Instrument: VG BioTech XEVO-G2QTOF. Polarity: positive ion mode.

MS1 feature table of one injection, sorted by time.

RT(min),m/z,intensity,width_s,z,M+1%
11.51,233.081,1.6e2,17,-,-
11.53,501.839,4.0e2,10,-,-
11.53,436.344,3.4e2,9,-,-
11.53,365.158,2.0e2,11,-,-
11.53,143.127,1.8e2,7,-,-
11.53,367.172,1.5e2,7,-,-
11.56,767.493,4.5e2,6,-,-
11.56,942.605,4.3e2,9,-,-
11.56,479.823,4.1e2,8,2,43
11.56,490.790,4.1e2,6,-,-
11.56,876.665,3.8e2,10,-,-
11.56,942.641,3.6e2,14,1,38
11.56,468.277,3.2e2,8,-,-
11.56,985.611,2.6e2,8,-,-
11.56,578.334,2.4e2,9,-,-
11.56,723.505,2.2e2,12,-,-
11.56,534.329,2.0e2,11,-,-
11.56,513.298,1.8e2,13,-,-
11.56,556.333,1.7e2,12,-,-
11.58,635.429,3.6e2,9,-,-
11.58,899.578,3.6e2,8,1,66
11.61,590.412,4.5e2,5,-,-
11.61,656.536,4.4e2,10,-,-
11.61,821.401,3.6e2,8,-,-
11.61,744.587,3.2e2,12,-,-
11.61,808.557,1.9e2,8,-,-
11.61,189.957,1.3e2,14,-,-
11.63,720.365,4.2e2,9,-,-
11.63,738.484,3.2e2,6,-,-
11.63,693.338,2.2e2,8,-,-
11.63,512.314,1.9e2,9,-,-
11.63,502.338,1.7e2,16,-,-
11.63,547.372,1.4e2,16,-,-
11.65,869.407,3.7e2,7,-,-
11.65,898.606,3.0e2,12,-,-
11.65,743.349,2.2e2,6,-,-
11.65,701.553,1.3e2,10,-,-
11.69,680.369,2.0e2,8,-,-
11.69,234.960,1.8e2,17,-,-
11.69,277.100,1.4e2,7,-,-
11.69,525.246,1.3e2,6,-,-
11.70,363.165,1.7e2,6,-,-
11.70,503.357,1.3e2,5,-,-
11.71,381.162,2.8e2,7,-,-
11.71,590.407,1.8e2,7,-,-
11.71,191.958,1.4e2,10,-,-
11.71,427.167,1.4e2,6,-,-
11.71,653.296,1.3e2,7,-,-
11.72,897.593,4.3e2,3,-,-
11.72,413.163,3.4e2,2,-,-
11.72,646.252,2.5e2,8,-,-
11.72,767.509,1.3e2,6,-,-
11.73,787.450,4.1e2,4,-,-
11.73,353.210,4.0e2,6,-,-
11.73,565.148,3.1e2,7,-,-
11.73,799.481,2.4e2,3,-,-
11.73,354.400,2.2e2,4,-,-
11.73,347.185,2.1e2,26,-,-
11.73,122.924,2.0e2,6,-,-
11.73,103.956,1.7e2,2,-,-
11.73,363.142,1.6e2,9,-,-
11.73,235.138,1.5e2,23,-,-
11.73,309.108,1.4e2,5,-,-
11.74,365.173,4.4e2,10,-,-
11.74,645.242,3.2e2,7,-,-
11.74,139.916,2.2e2,5,-,-
11.74,122.926,2.2e2,4,-,-
11.74,225.166,1.7e2,8,-,-
11.74,645.265,1.6e2,6,-,-
11.74,420.307,1.3e2,3,-,-
11.75,254.152,3.6e2,6,-,-
11.75,413.306,3.3e2,3,-,-
11.75,565.161,2.6e2,10,-,-
11.75,800.477,2.3e2,3,-,-
11.75,399.173,2.0e2,4,-,-
11.75,713.355,1.9e2,2,-,-
11.75,240.160,1.8e2,3,-,-
11.75,191.962,1.6e2,7,-,-
11.75,809.567,1.5e2,3,-,-
11.75,246.113,1.3e2,8,-,-
11.76,637.404,4.3e2,3,-,-
11.76,383.180,2.1e2,7,-,-
11.76,413.178,2.1e2,9,-,-
11.76,363.152,1.6e2,5,-,-
11.76,251.186,1.6e2,20,-,-
11.76,102.072,1.6e2,23,-,-
11.76,854.578,1.5e2,7,-,-
11.77,381.169,2.3e2,9,-,-
11.77,385.193,1.5e2,6,-,-
11.77,369.208,1.4e2,12,-,-
11.78,236.142,3.3e2,10,-,-
11.78,247.116,1.9e2,7,-,-
11.78,149.023,1.7e2,10,-,-
11.78,111.021,1.4e2,7,-,-
11.79,637.413,4.2e2,6,1,48
11.79,853.555,3.2e2,3,-,-
11.79,365.155,1.8e2,4,-,-
11.82,363.158,2.9e2,18,-,-
11.82,275.125,2.4e2,18,-,-
11.82,637.387,2.0e2,5,-,-
11.82,853.583,1.8e2,6,-,-
11.83,207.158,3.6e2,8,-,-
11.83,354.406,3.3e2,7,-,-
11.83,231.099,3.3e2,14,-,-
11.83,397.168,2.1e2,9,-,-
11.83,275.132,1.8e2,7,-,-
11.83,142.100,1.5e2,15,-,-
11.83,246.124,1.4e2,9,-,-
11.85,766.532,4.2e2,8,-,-
11.85,761.423,3.0e2,8,-,-
11.85,184.982,1.7e2,11,-,-
11.85,102.093,1.3e2,19,-,-
11.86,849.449,4.1e2,8,-,-
11.86,809.423,2.6e2,9,-,-
11.86,809.397,2.5e2,8,-,-
11.86,766.567,1.9e2,11,-,-
11.86,355.413,1.8e2,12,-,-
11.86,820.567,1.7e2,8,-,-
11.88,817.507,2.7e2,7,-,-
11.88,721.372,2.1e2,8,-,-
11.88,326.384,2.0e2,14,-,-
11.88,798.524,1.9e2,9,-,-
11.88,187.129,1.9e2,12,-,-
11.88,897.480,1.8e2,7,-,-
11.88,821.583,1.7e2,7,-,-
11.88,741.379,1.7e2,11,-,-
11.90,284.330,1.9e2,10,-,-
11.90,391.287,1.6e2,13,-,-
11.90,769.412,1.5e2,10,-,-
11.90,279.089,1.3e2,11,-,-
11.94,224.160,2.5e2,8,-,-
11.94,813.414,2.0e2,9,-,-
11.94,797.506,1.5e2,11,-,-
11.96,526.817,2.7e2,10,-,-
11.96,353.210,2.2e2,12,-,-
11.96,254.150,1.6e2,8,-,-
11.96,507.217,1.6e2,7,-,-
11.97,570.343,2.6e2,10,-,-
11.97,1057.698,2.3e2,7,-,-
11.97,365.176,2.2e2,4,-,-
11.98,592.365,3.2e2,11,-,-
11.98,493.835,2.7e2,7,-,-
11.98,1013.661,2.5e2,5,-,-
11.98,149.024,1.9e2,7,-,-
11.98,279.102,1.8e2,18,-,-
11.98,785.465,1.7e2,5,-,-
12.00,548.330,3.8e2,8,-,-
12.00,482.293,2.4e2,10,-,-
12.00,537.874,2.3e2,4,2,47
12.00,273.111,2.1e2,9,-,-
12.00,927.617,2.0e2,3,-,-
12.00,772.621,2.0e2,3,-,-
12.00,860.673,1.8e2,9,-,-
12.00,970.681,1.7e2,6,-,-
12.00,505.313,1.7e2,5,-,-
12.00,129.066,1.6e2,11,-,-
12.00,729.592,1.4e2,6,-,-
12.01,969.658,3.7e2,11,-,-
12.01,516.357,2.8e2,4,-,-
12.01,122.925,2.4e2,17,-,-
12.01,136.022,1.8e2,11,-,-
12.01,112.084,1.7e2,10,-,-
12.02,207.155,2.0e2,8,-,-
12.02,816.643,1.6e2,11,-,-
12.03,881.579,4.5e2,6,-,-
12.03,526.826,3.1e2,3,2,60
12.03,787.447,2.6e2,3,-,-
12.03,970.640,2.2e2,8,-,-
12.03,187.127,2.1e2,7,-,-
12.03,189.960,1.8e2,8,-,-
12.03,317.138,1.5e2,3,-,-
12.03,663.463,1.4e2,8,-,-
12.03,614.371,1.3e2,21,-,-
12.03,592.870,1.3e2,7,-,-
12.03,1013.705,1.3e2,4,-,-
12.03,684.565,3.7e2,7,-,-
12.03,504.808,3.4e2,9,-,-
12.03,750.503,2.7e2,3,-,-
12.03,772.631,1.8e2,4,-,-
12.03,721.487,1.7e2,4,-,-
12.03,614.380,1.7e2,6,-,-
12.03,494.342,1.5e2,4,-,-
12.03,429.234,1.4e2,6,-,-
12.03,114.093,1.3e2,5,-,-
12.04,142.120,3.4e2,5,-,-
12.04,794.560,2.7e2,4,-,-
12.04,381.173,2.1e2,6,-,-
12.04,596.508,1.9e2,10,-,-
12.04,355.411,1.8e2,12,-,-
12.04,399.189,1.5e2,3,-,-
12.05,728.590,3.4e2,4,-,-
12.05,640.536,2.7e2,8,-,-
12.05,838.591,2.7e2,5,-,-
12.05,839.582,2.1e2,8,-,-
12.05,552.479,1.8e2,6,-,-
12.05,333.170,1.6e2,10,-,-
12.05,526.227,1.3e2,5,-,-
12.08,485.364,3.7e2,5,-,-
12.08,254.151,2.9e2,7,-,-
12.08,422.299,1.9e2,13,-,-
12.08,596.526,1.4e2,4,-,-
12.09,529.388,4.3e2,5,-,-
12.09,617.456,2.8e2,5,-,-
12.09,347.185,2.1e2,7,-,-
12.09,337.215,1.9e2,14,-,-
12.09,552.494,1.8e2,5,-,-
12.09,202.181,1.7e2,5,-,-
12.09,633.424,1.6e2,5,-,-
12.09,839.566,1.5e2,5,-,-
12.09,641.532,1.4e2,6,-,-
12.10,234.969,1.8e2,2,-,-
12.11,925.603,3.0e2,5,-,-
12.11,206.888,1.9e2,4,-,-
12.11,383.180,1.7e2,3,-,-
12.11,158.154,1.6e2,11,-,-
12.11,415.178,1.4e2,4,-,-
12.12,354.411,4.0e2,17,-,-
12.12,351.188,3.8e2,7,-,-
12.12,235.181,2.5e2,3,-,-
12.12,441.329,2.5e2,10,-,-
12.12,149.021,1.9e2,4,-,-
12.12,236.965,4.0e2,10,-,-
12.12,485.355,3.0e2,4,-,-
12.12,837.588,2.7e2,3,-,-
12.12,182.190,2.4e2,18,-,-
12.12,428.382,2.4e2,8,-,-
12.12,882.592,2.0e2,4,-,-
12.12,881.620,1.9e2,4,-,-
12.13,429.240,2.4e2,8,-,-
12.13,504.306,2.0e2,3,-,-
12.13,86.079,1.7e2,8,-,-
12.13,317.134,1.4e2,4,-,-
12.14,338.340,3.7e2,7,-,-
12.14,363.160,3.2e2,4,-,-
12.14,254.161,2.7e2,3,-,-
12.14,969.652,2.1e2,4,-,-
12.14,565.147,1.9e2,7,-,-
12.15,441.335,1.9e2,9,-,-
12.15,136.023,1.7e2,8,-,-
12.16,233.080,3.1e2,8,-,-
12.16,100.074,1.6e2,5,-,-
12.16,232.810,1.3e2,5,-,-
12.17,335.206,4.1e2,4,-,-
12.17,367.195,2.7e2,11,-,-
12.17,273.110,1.7e2,8,-,-
12.17,467.336,1.7e2,7,-,-
12.17,235.135,1.4e2,13,-,-
12.17,189.961,1.3e2,3,-,-
12.18,349.182,4.0e2,9,-,-
12.18,121.063,2.3e2,5,-,-
12.19,365.172,3.2e2,5,-,-
12.19,749.517,1.9e2,4,-,-
12.19,645.253,1.6e2,5,-,-
12.19,853.585,1.3e2,4,-,-
12.22,817.513,3.7e2,6,-,-
12.22,187.124,3.0e2,7,-,-
12.22,103.954,1.7e2,4,-,-
12.22,422.301,1.6e2,7,-,-
12.22,368.189,1.6e2,6,-,-
12.22,391.282,1.6e2,11,-,-
12.23,284.329,1.7e2,5,-,-
12.24,142.096,2.0e2,9,-,-
12.24,171.149,4.4e2,8,-,-
12.24,351.196,4.2e2,9,-,-
12.24,794.584,2.2e2,8,-,-
12.24,817.528,2.1e2,5,-,-
12.24,251.189,1.4e2,14,-,-
12.26,747.419,1.4e2,5,-,-
12.26,86.073,1.3e2,3,-,-
12.26,191.962,2.8e2,3,-,-
12.26,347.183,2.2e2,4,-,-
12.27,363.155,3.3e2,5,-,-
12.27,149.024,1.4e2,5,-,-
12.28,233.076,3.1e2,9,-,-
12.28,277.103,1.7e2,3,-,-
12.28,369.196,1.6e2,3,-,-
12.29,331.156,1.7e2,3,-,-
12.29,413.174,1.4e2,1,-,-
12.30,233.083,2.4e2,2,-,-
12.30,317.133,1.6e2,6,-,-
12.30,350.183,1.3e2,2,-,-
12.31,275.124,3.0e2,17,-,-
12.31,235.177,1.9e2,5,-,-
12.31,789.446,1.4e2,2,-,-
12.32,815.527,3.3e2,6,-,-
12.32,170.095,2.3e2,16,-,-
12.32,246.120,2.2e2,8,-,-
12.32,171.152,1.9e2,6,-,-
12.32,607.286,1.6e2,5,-,-
12.32,88.077,1.5e2,9,-,-
12.32,321.145,1.4e2,12,-,-
12.33,525.230,3.8e2,16,-,-
12.33,429.002,1.6e2,5,-,-
12.33,608.293,1.3e2,5,-,-
12.36,251.184,2.1e2,18,-,-
12.36,422.301,1.7e2,7,-,-
12.37,351.184,2.6e2,4,-,-
12.37,112.088,2.4e2,9,-,-
12.37,111.020,2.1e2,13,-,-
12.37,187.128,2.1e2,11,-,-
12.37,149.022,1.7e2,5,-,-
12.38,139.913,3.2e2,6,-,-
12.38,353.212,3.1e2,12,-,-
12.38,277.105,1.9e2,3,-,-
12.39,231.095,3.0e2,3,-,-
12.39,207.158,3.0e2,36,-,-
12.39,122.924,2.0e2,6,-,-
12.39,385.196,1.9e2,4,-,-
12.39,284.332,1.8e2,9,-,-
12.40,429.250,1.6e2,3,-,-
12.41,399.192,2.1e2,7,-,-
12.41,189.962,1.5e2,13,-,-
12.41,136.019,1.3e2,13,-,-
12.42,349.181,4.2e2,2,-,-
12.42,525.212,2.4e2,7,-,-
12.42,273.166,1.8e2,3,-,-
12.42,158.151,1.3e2,3,-,-
12.43,279.098,3.1e2,2,-,-
12.43,422.296,1.8e2,4,-,-
12.43,100.074,1.5e2,2,-,-
12.43,142.100,1.4e2,4,-,-
12.43,202.182,1.3e2,3,-,-
12.44,354.407,4.3e2,19,-,-
12.44,363.157,2.7e2,1,-,-
12.44,365.181,2.5e2,4,-,-
12.44,129.066,2.3e2,7,-,-
12.44,391.280,1.6e2,12,-,-
12.45,526.224,1.8e2,7,-,-
12.45,365.157,2.0e2,4,-,-
12.45,191.959,1.6e2,3,-,-
12.46,224.163,3.8e2,16,-,-
12.46,525.231,3.3e2,10,-,-
12.46,231.099,3.3e2,21,-,-
12.46,235.135,2.3e2,5,-,-
12.47,381.166,2.6e2,8,-,-
12.47,102.073,1.7e2,8,-,-
12.50,538.165,2.1e2,5,-,-
12.51,122.928,1.3e2,6,-,-
12.52,273.167,2.2e2,9,-,-
12.52,569.364,2.1e2,6,1,30
12.52,338.342,1.7e2,2,-,-
12.52,284.333,1.7e2,3,-,-
12.52,100.075,1.3e2,4,-,-
12.53,182.187,2.9e2,22,-,-
12.53,233.084,1.5e2,6,-,-
12.53,142.098,1.3e2,9,-,-
12.54,235.180,2.2e2,10,-,-
12.54,111.018,1.9e2,7,-,-
12.54,337.220,1.7e2,4,-,-
12.54,277.104,1.5e2,8,-,-
12.54,349.178,4.4e2,13,1,27
12.54,354.412,3.8e2,7,-,-
12.54,275.126,2.1e2,12,-,-
12.54,231.105,1.7e2,4,-,-
12.55,242.287,3.5e2,4,-,-
12.55,363.145,1.8e2,4,-,-
12.55,275.992,1.6e2,4,-,-
12.55,519.289,1.4e2,4,-,-
12.55,569.349,1.3e2,3,-,-
12.56,369.194,1.5e2,8,-,-
12.57,170.093,2.6e2,8,-,-
12.57,415.176,1.3e2,5,-,-
12.58,367.184,4.0e2,6,-,-
12.58,365.163,3.5e2,16,-,-
12.58,240.158,2.7e2,4,-,-
12.58,721.483,1.3e2,5,-,-
12.59,182.191,3.2e2,9,-,-
12.59,103.956,1.8e2,14,-,-
12.59,202.182,1.6e2,7,-,-
12.60,111.089,2.4e2,8,-,-
12.60,706.131,1.5e2,7,-,-
12.61,353.210,3.4e2,8,-,-
12.61,242.283,2.7e2,5,-,-
12.61,233.080,2.2e2,6,-,-
12.61,88.076,1.7e2,5,-,-
12.61,246.120,1.6e2,6,-,-
12.61,105.953,1.4e2,9,-,-
12.64,236.143,3.2e2,9,-,-
12.64,111.092,2.0e2,5,-,-
12.65,136.019,2.3e2,3,-,-
12.65,187.128,2.3e2,6,-,-
12.65,139.914,2.2e2,10,-,-
12.65,145.982,1.6e2,6,-,-
12.65,273.109,1.3e2,6,-,-
12.65,525.235,3.0e2,11,-,-
12.65,103.130,2.5e2,8,-,-
12.65,517.302,2.1e2,2,-,-
12.65,171.141,1.3e2,3,-,-
12.66,129.065,1.5e2,9,-,-
12.66,765.510,1.4e2,2,-,-
12.66,86.079,1.2e2,10,-,-
12.67,399.196,2.6e2,3,-,-
12.67,191.959,1.8e2,2,-,-
12.67,351.200,1.6e2,5,-,-
12.67,279.092,1.4e2,3,-,-
12.68,353.205,3.2e2,2,-,-
12.68,111.020,1.6e2,3,-,-
12.68,233.072,1.6e2,3,-,-
12.69,236.964,4.3e2,6,-,-
12.69,705.132,2.3e2,4,-,-
